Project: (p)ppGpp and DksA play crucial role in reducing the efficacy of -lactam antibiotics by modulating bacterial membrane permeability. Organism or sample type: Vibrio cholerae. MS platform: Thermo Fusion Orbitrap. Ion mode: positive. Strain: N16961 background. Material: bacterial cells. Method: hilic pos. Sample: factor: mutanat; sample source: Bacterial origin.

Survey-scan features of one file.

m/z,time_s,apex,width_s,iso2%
285.094,8,5.3e3,12,-
371.256,8,5.2e3,21,-
680.398,11,4.4e3,19,-
434.313,13,4.5e4,7,-
473.265,13,5.5e3,7,-
132.102,17,5.4e3,43,-
433.242,19,4.7e3,19,-
897.437,20,4.7e3,14,-
867.486,24,6.3e3,28,-
294.834,24,6.0e3,34,-
220.941,24,4.9e3,18,-
612.182,26,6.8e3,28,-
264.253,26,6.1e3,44,-
190.823,26,5.5e3,37,-
351.330,26,5.4e3,28,-
124.923,26,4.7e3,28,-
98.060,27,5.0e3,21,-
222.796,27,4.6e3,23,-
538.163,29,6.5e3,16,-
659.440,29,5.3e3,27,-
429.240,29,4.5e3,12,-
918.367,29,4.4e3,12,-
445.120,31,7.6e3,48,-
267.172,31,4.9e3,30,-
205.086,31,4.9e3,32,-
491.268,33,5.2e3,14,-
770.304,33,5.1e3,18,-
526.432,33,4.5e3,19,-
447.242,33,4.5e3,28,-
115.075,34,6.2e3,46,-
870.520,34,4.6e3,16,-
481.624,36,5.3e3,19,-
978.125,38,5.9e3,43,-
101.096,38,4.5e3,14,-
343.225,40,5.2e3,16,-
218.154,40,5.1e3,16,-
302.905,40,4.8e3,27,-
502.265,40,4.8e3,14,-
968.214,40,4.7e3,9,-
897.438,42,5.7e3,18,-
578.317,42,5.2e3,28,-
550.629,42,5.1e3,12,-
242.795,42,4.5e3,11,-
199.206,43,6.1e3,19,-
262.180,43,5.7e3,16,-
372.319,43,5.3e3,28,-
248.186,43,4.8e3,18,-
204.928,43,4.6e3,14,-
966.217,45,5.6e3,23,-
766.309,45,5.4e3,18,-
310.848,45,5.2e3,27,-
888.416,45,4.9e3,9,-
141.913,45,4.9e3,18,-
382.670,45,4.8e3,9,-
907.521,45,4.6e3,9,-
451.173,49,4.7e3,11,-
371.106,52,7.8e4,9,-
701.410,52,3.3e4,7,-
364.342,54,6.2e4,7,-
777.539,54,5.5e4,9,-
734.534,54,5.5e4,5,-
690.506,54,3.4e4,7,-
646.444,54,3.3e4,5,-
406.234,54,3.2e4,5,-
692.523,54,3.1e4,7,-
357.240,54,1.9e4,5,-
752.544,56,7.9e4,12,-
706.502,56,6.8e4,9,-
762.528,56,6.5e4,7,-
794.581,56,5.3e4,7,-
468.390,56,3.6e4,11,-
589.519,58,7.8e4,7,-
693.470,58,7.7e4,7,-
750.528,58,5.9e4,7,-
465.261,58,4.4e4,7,-
563.503,58,4.4e4,7,-
573.488,58,3.1e4,7,-
419.256,58,2.4e4,9,-
339.289,58,1.6e4,7,-
495.441,59,7.2e4,7,-
519.441,59,4.8e4,7,-
735.481,59,3.4e4,7,-
733.441,59,2.8e4,12,-
731.426,59,2.6e4,7,-
372.293,61,7.0e4,7,-
536.165,61,6.7e4,7,-
648.462,61,5.8e4,5,-
347.427,61,4.4e4,7,-
724.966,63,6.8e4,7,-
583.377,63,6.7e4,7,-
634.422,63,3.7e4,7,-
594.582,65,6.8e4,11,-
393.740,65,6.4e4,7,-
809.539,65,5.5e4,9,-
390.239,65,4.9e4,11,-
554.704,65,2.4e4,19,-
441.788,66,5.9e4,9,-
624.629,66,3.5e4,14,-
864.699,66,3.1e4,11,-
622.613,66,2.3e4,11,-
